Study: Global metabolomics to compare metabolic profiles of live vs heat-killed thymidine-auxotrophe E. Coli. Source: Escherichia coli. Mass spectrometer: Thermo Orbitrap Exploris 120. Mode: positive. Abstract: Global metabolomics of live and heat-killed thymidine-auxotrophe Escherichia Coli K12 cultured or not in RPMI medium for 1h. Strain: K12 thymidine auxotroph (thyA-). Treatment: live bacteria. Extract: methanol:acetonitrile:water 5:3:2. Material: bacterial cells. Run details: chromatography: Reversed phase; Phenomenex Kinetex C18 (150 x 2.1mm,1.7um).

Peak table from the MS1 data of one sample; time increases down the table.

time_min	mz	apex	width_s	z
2.64	429.319	6.8e4	2	-
2.64	462.852	4.0e4	29	-
2.64	470.351	3.9e4	2	-
2.64	530.839	3.3e4	14	-
2.64	553.390	2.0e5	6	-
2.64	110.522	1.2e5	3	-
2.64	380.337	1.0e5	2	-
2.64	385.292	8.2e4	2	-
2.64	342.869	6.7e4	31	-
2.64	314.269	4.1e4	2	-
2.65	352.898	1.8e5	32	-
2.65	208.891	6.1e4	22	-
2.65	478.844	5.7e4	25	-
2.65	374.303	4.3e4	2	-
2.65	402.824	4.2e4	13	-
2.65	80.037	4.0e4	3	-
2.65	400.827	3.7e4	15	-
2.65	363.310	3.3e4	1	-
2.65	801.553	1.3e5	3	1
2.65	531.408	1.2e5	6	1
2.65	341.266	1.2e5	2	-
2.65	336.311	1.1e5	2	-
2.65	175.098	1.0e5	2	-
2.65	319.284	6.2e4	2	-
2.65	388.851	4.4e4	28	-
2.65	244.845	4.2e4	16	-
2.65	688.171	4.0e4	4	-
2.65	311.164	1.2e5	4	1
2.65	252.876	1.0e5	23	-
2.65	554.393	8.0e4	6	-
2.65	276.878	5.4e4	16	-
2.65	113.519	3.4e4	3	-
2.66	354.895	6.9e4	27	-
2.66	333.146	3.5e4	5	-
2.66	133.033	3.4e4	8	-
2.66	456.839	3.3e4	21	-
2.66	102.128	1.1e6	2	-
2.66	640.790	3.4e4	5	-
2.67	308.890	5.8e4	32	-
2.67	608.393	3.4e4	4	-
2.67	169.108	3.7e4	24	-
2.67	714.214	3.7e4	10	1
2.68	297.240	1.1e5	2	-
2.68	378.822	4.5e4	16	-
2.69	286.837	3.6e4	12	-
2.69	320.864	7.6e4	21	-
2.69	133.033	4.9e4	2	-
2.69	452.823	4.6e4	19	-
2.69	641.125	4.2e4	5	-
2.70	298.882	4.9e4	24	-
2.70	296.866	8.0e4	22	-
2.70	407.277	6.4e4	4	-
2.70	312.326	3.8e4	2	-
2.70	306.895	1.3e5	41	-
2.70	238.907	1.1e5	36	-
2.70	570.458	6.5e4	4	-
2.70	453.319	5.2e4	2	-
2.70	148.935	4.5e4	31	-
2.70	364.853	4.1e4	29	-
2.70	687.837	3.9e4	10	-
2.70	318.845	3.9e4	19	-
2.70	335.869	3.8e4	18	-
2.70	639.473	3.4e4	10	-
2.71	114.017	9.0e4	24	-
2.71	442.870	4.5e4	38	-
2.71	384.835	3.8e4	16	-
2.71	432.841	3.3e4	22	-
2.72	216.151	4.5e4	1	-
2.72	394.864	4.0e4	19	-
2.72	614.484	3.5e4	11	-
2.72	242.848	1.0e5	19	-
2.72	526.432	8.2e4	4	1
2.72	220.866	6.4e4	16	-
2.72	278.824	4.0e4	18	-
2.72	788.233	3.4e4	17	-
2.73	482.405	9.8e4	4	1
2.73	240.903	4.7e4	34	-
2.73	133.032	4.3e4	3	-
2.73	119.528	4.2e4	12	-
2.73	352.802	3.8e4	14	-
2.73	100.014	3.4e4	3	-
2.73	306.819	7.6e4	15	-
2.73	274.881	6.9e4	29	-
2.74	388.394	4.8e4	7	-
2.74	308.816	4.7e4	18	-
2.74	310.835	3.7e4	27	-
2.74	438.379	9.9e4	5	1
2.74	443.334	5.5e4	6	-
2.74	409.293	4.5e4	5	-
2.74	639.139	3.8e4	6	-
2.74	211.946	3.6e4	39	-
2.74	226.951	1.1e6	14	-
2.74	98.014	6.0e4	18	-
2.75	99.512	6.1e5	18	-
2.75	113.017	3.2e5	39	-
2.75	394.353	1.1e5	4	1
2.76	112.520	1.9e5	24	-
2.76	113.519	4.0e4	4	-
2.76	132.531	4.2e5	47	-
2.76	350.326	7.9e4	8	-
2.76	399.308	5.4e4	9	-
2.76	215.983	3.8e4	16	-
2.76	91.009	3.4e4	5	-
2.77	425.287	6.5e4	2	-
2.77	420.332	5.8e4	2	-
2.77	520.811	3.8e4	22	-
2.78	175.098	1.2e5	2	-
2.78	121.064	4.9e4	4	-
2.78	135.079	4.9e4	10	-
2.78	169.108	3.8e4	5	-
2.78	141.066	3.7e4	4	-
2.78	220.119	3.7e4	5	-
2.78	162.103	3.6e4	2	-
2.78	174.077	3.4e4	4	-
2.78	247.167	3.3e4	22	-
2.78	355.282	9.0e4	5	1
2.78	100.014	3.5e4	5	-
2.79	163.907	4.4e4	23	-
2.79	298.862	4.4e4	26	-
2.79	230.894	4.3e4	13	-
2.79	202.078	9.6e5	11	-
2.79	554.176	8.0e5	2	1
2.79	162.907	3.7e5	24	-
2.79	371.101	2.2e5	2	1
2.79	91.505	1.8e5	31	-
2.79	184.889	1.7e5	26	-
2.79	698.520	9.9e4	4	1
2.79	582.208	4.5e4	2	-
2.79	277.910	4.4e4	25	-
2.79	559.132	3.2e5	2	1
2.79	537.150	8.0e4	2	-
2.79	342.773	5.8e4	13	-
2.79	721.591	4.7e4	9	-
2.79	187.981	4.0e4	65	-
2.79	519.139	3.6e4	1	-
2.80	647.392	1.8e5	3	1
2.80	110.522	1.5e5	6	-
2.80	361.234	1.2e5	2	-
2.80	383.216	9.1e4	2	-
2.80	708.456	7.3e4	10	-
2.80	715.571	4.1e4	10	-
2.80	698.255	3.8e4	25	-
2.80	664.492	5.9e5	14	-
2.80	642.437	4.9e5	4	1
2.80	686.474	2.1e5	12	-
2.80	132.035	1.4e5	26	-
2.80	670.468	1.3e5	3	1
2.80	693.448	9.0e4	3	1
2.80	666.498	6.5e4	11	-
2.80	717.578	5.8e4	10	1
2.81	174.957	9.6e4	24	-
2.81	172.956	8.1e4	16	-
2.81	692.586	4.6e4	8	-
2.81	90.507	4.8e5	35	-
2.81	694.592	6.2e4	12	-
2.82	175.097	1.0e5	2	-
2.82	708.512	8.5e4	16	1
2.82	200.972	8.4e4	24	-
2.82	173.082	3.8e4	2	-
2.82	256.264	7.3e5	2	1
2.82	703.476	1.6e5	4	1
2.82	695.596	1.6e5	14	-
2.82	187.984	4.7e4	25	-
2.82	90.008	3.4e4	12	-
2.83	119.082	6.1e4	2	-
2.83	270.316	4.2e4	15	-
2.83	758.570	3.6e4	36	-
2.83	99.512	7.1e5	11	-
2.83	687.477	8.0e4	12	-
2.83	115.964	4.5e4	23	-
2.83	99.014	3.8e4	4	-
2.83	665.495	2.3e5	13	-
2.83	697.602	1.9e5	14	1
2.83	680.481	1.8e5	18	1
2.83	550.629	1.5e5	75	-
2.83	663.454	1.3e5	15	1
2.83	693.589	9.1e4	11	-
2.83	696.599	7.2e4	13	-
2.83	719.584	6.7e4	11	-
2.83	224.992	3.9e4	23	-
2.83	105.954	3.6e4	33	-
2.83	168.077	3.5e4	3	-
2.84	666.405	5.8e4	4	-
2.84	195.993	4.2e4	13	-
2.84	158.986	4.1e4	23	-
2.84	689.575	3.8e4	15	-
2.84	131.534	9.7e5	49	-
2.84	111.522	5.4e5	39	-
2.84	621.347	2.7e5	3	1
2.84	110.522	2.0e5	9	-
2.84	643.329	1.7e5	3	1
2.84	130.533	1.3e5	11	-
2.84	161.970	5.3e4	39	-
2.85	207.018	3.0e5	39	-
2.85	685.436	1.3e5	15	-
2.85	103.087	9.3e4	7	-
2.85	133.033	4.2e4	3	-
2.85	130.522	3.4e4	19	-
2.85	101.035	2.8e5	3	-
2.85	731.492	5.9e4	14	-
2.86	223.988	4.7e5	53	-
2.86	156.991	7.4e4	25	-
2.86	205.017	7.0e4	12	-
2.86	84.064	4.9e4	5	-
2.86	182.962	4.3e4	21	-
2.86	99.055	8.2e5	2	1
2.86	282.279	3.8e5	2	1
2.86	154.990	3.3e5	12	-
2.86	209.013	1.2e5	37	-
2.86	113.964	1.1e5	11	-
2.86	221.151	4.1e4	8	-
2.86	221.994	3.3e4	13	-
2.87	140.082	4.1e5	3	-
2.87	141.983	2.1e5	59	-
2.87	311.126	1.2e5	3	-
2.87	384.329	7.9e4	22	-
2.87	181.988	6.1e4	20	-
2.87	673.496	3.6e4	4	-
2.87	176.952	3.5e4	26	-
2.87	75.100	3.3e4	9	-
2.87	110.071	6.9e5	3	1
2.87	101.071	5.7e5	3	-
2.87	126.103	5.1e5	4	-
2.87	128.118	4.6e5	4	-
2.87	153.114	4.3e5	4	1
2.87	97.076	4.3e5	2	-
2.87	112.087	3.9e5	4	-
2.87	151.098	3.8e5	2	1
2.87	122.071	3.4e5	3	-
2.87	136.087	2.9e5	2	-
2.87	87.092	2.6e5	4	-
2.87	123.079	1.9e5	3	-
2.87	138.103	1.8e5	4	-
2.87	155.129	1.5e5	2	-
2.87	167.093	1.3e5	3	-
2.87	109.076	1.2e5	2	-
2.87	150.103	1.1e5	3	-
2.87	113.107	1.1e5	2	-
2.87	142.098	1.0e5	3	-
2.87	131.082	9.6e4	5	-
2.87	181.145	8.9e4	4	-
2.87	137.082	8.6e4	4	-
2.87	169.145	8.4e4	4	-
2.87	114.103	8.1e4	1	-
2.87	686.440	7.1e4	14	-
2.87	125.107	7.0e4	1	-
2.87	128.082	7.0e4	2	-
2.87	208.156	7.0e4	2	-
2.87	196.156	5.8e4	5	-
2.87	169.108	5.4e4	4	-
2.87	197.103	5.2e4	4	-
2.87	176.120	5.2e4	1	-
2.87	166.134	5.1e4	3	-
2.87	121.064	4.9e4	8	-
2.87	183.088	4.6e4	6	-
2.87	220.156	4.5e4	5	-
2.87	215.104	4.4e4	6	-
2.87	134.071	4.4e4	5	-
2.87	117.066	4.3e4	7	-
2.87	108.056	4.3e4	2	-
2.87	208.119	4.1e4	8	-
2.87	183.160	3.9e4	2	-
2.87	720.518	3.6e4	8	-
2.87	191.093	3.4e4	2	-
2.87	758.571	3.4e4	2	-
2.88	165.113	2.9e5	5	-
2.88	141.959	2.2e5	13	-
2.88	167.129	2.1e5	2	-
2.88	190.109	1.7e5	7	-
2.88	129.066	1.5e5	4	-
2.88	177.113	1.5e5	5	-
2.88	178.109	1.3e5	3	-
2.88	140.118	1.1e5	3	-
2.88	166.097	9.0e4	7	-
2.88	148.087	8.7e4	2	-
2.88	115.087	8.3e4	5	-
2.88	74.060	7.5e4	7	-
2.88	224.989	6.2e4	20	-
2.88	180.990	5.2e4	11	-
2.88	193.145	4.6e4	10	-
2.88	164.118	4.6e4	13	-
2.88	183.124	3.9e4	4	-
2.88	159.067	3.9e4	3	-
2.88	97.515	3.9e4	14	-
2.88	354.932	3.8e4	28	-
2.88	245.151	3.7e4	5	-
2.88	114.092	3.6e4	38	-
2.88	222.171	3.6e4	2	-
2.88	235.167	3.3e4	10	-
2.88	98.512	7.6e5	4	-
2.88	76.039	9.8e4	3	-
2.88	133.530	7.5e4	19	-
2.88	870.446	5.1e4	28	-
2.88	133.033	4.9e4	4	-
2.88	282.910	4.7e4	12	-
2.88	88.509	4.2e4	13	-
2.88	100.014	4.1e4	5	-
2.88	91.009	3.6e4	10	-
2.88	202.078	9.7e5	6	-
2.88	109.023	1.8e5	9	-
2.88	691.582	6.0e4	11	-
2.88	812.415	5.8e4	16	-
2.88	239.149	4.0e4	42	-
2.89	170.096	7.7e4	66	-
2.89	119.528	4.5e4	14	-
2.89	232.182	6.8e4	3	-
2.89	159.969	5.7e4	11	-
2.90	726.628	9.4e4	18	-
2.90	184.002	6.6e4	29	-
2.90	469.329	4.5e4	5	-
2.90	183.988	4.4e4	10	-
2.90	788.233	3.5e4	9	-
2.91	372.716	6.8e4	8	2
2.91	101.108	4.1e4	3	-
2.91	178.991	3.7e4	18	-
2.91	100.510	2.3e5	41	-
2.91	143.959	1.1e5	66	-
2.91	194.118	3.4e4	23	-
2.92	390.284	4.3e4	7	-
2.92	711.578	3.8e4	18	-
2.92	584.474	3.4e4	3	-
2.92	280.097	6.2e4	2	-
2.92	145.954	4.7e4	33	-
2.92	188.979	1.2e5	63	-
2.92	376.319	6.1e4	2	-
2.92	90.008	5.0e4	7	-
2.92	143.981	3.7e4	43	-
2.92	741.587	3.5e4	16	-
2.93	99.055	8.7e5	3	-
2.93	117.066	4.7e4	5	-
2.93	394.230	4.2e4	10	-
2.93	353.230	3.9e4	12	-
2.93	714.588	3.9e4	15	-
2.93	716.551	3.5e4	1	-
2.93	228.196	8.9e4	2	-
2.93	447.347	5.0e4	5	-
2.93	790.433	3.7e4	12	-
2.93	244.191	3.6e4	2	-
2.93	209.154	3.6e4	1	-
2.94	202.078	9.7e5	2	-
2.94	723.618	2.4e5	18	1
2.94	727.631	2.0e5	16	-
2.94	408.308	1.7e5	2	1
2.94	226.180	1.2e5	2	-
2.94	76.835	9.5e4	17	-
2.94	745.600	7.9e4	20	1
2.94	715.591	6.0e4	15	-
2.94	734.471	4.5e5	26	-
2.94	725.625	3.1e5	19	-
2.94	76.723	2.4e5	21	-
2.94	721.611	1.4e5	17	1
2.94	802.459	1.0e5	26	-
2.94	672.526	9.1e4	1	-
2.94	719.605	8.3e4	18	1
2.94	718.601	4.9e4	14	-
2.94	141.066	4.3e4	4	-
2.95	101.071	7.2e5	1	-
2.95	99.512	6.0e5	1	-
2.95	713.493	5.9e5	22	1
2.95	126.103	5.6e5	3	-
2.95	97.076	5.6e5	1	-
2.95	128.118	5.0e5	3	-
2.95	112.087	3.7e5	3	-
2.95	101.035	3.7e5	1	-
2.95	122.071	3.7e5	3	-
2.95	115.050	1.7e5	2	-
2.95	202.109	1.6e5	7	-
2.95	175.098	1.5e5	3	-
2.95	179.129	1.4e5	1	-
2.95	194.140	1.3e5	9	-
2.95	140.118	1.3e5	3	-
2.95	152.118	1.3e5	3	-
2.95	206.140	1.3e5	2	-
2.95	99.092	1.1e5	5	-
2.95	188.093	1.1e5	9	-
2.95	98.072	1.0e5	2	-
2.95	137.082	1.0e5	1	-
2.95	107.061	8.6e4	5	-
2.95	170.092	8.4e4	4	-
2.95	328.321	7.5e4	4	-
2.95	114.103	7.3e4	5	-
2.95	133.033	4.6e4	2	-
2.95	135.079	4.5e4	4	-
2.95	203.085	4.3e4	51	-
2.95	220.119	4.3e4	16	-
2.95	100.063	4.1e4	2	-
2.95	549.488	4.0e4	13	-
2.95	203.104	3.5e4	12	-
2.95	195.102	3.5e4	16	-
2.95	343.131	1.1e5	4	-
2.95	228.008	6.9e4	57	-
2.95	373.717	4.3e4	15	-
2.96	74.096	1.1e6	19	-
2.96	186.981	7.1e5	35	-
2.96	139.988	4.9e5	63	1
2.96	165.991	9.5e4	24	-
2.96	693.516	7.5e4	20	-
2.96	101.509	3.9e4	27	-
2.96	167.986	3.6e4	31	-
2.96	628.500	1.1e5	2	1
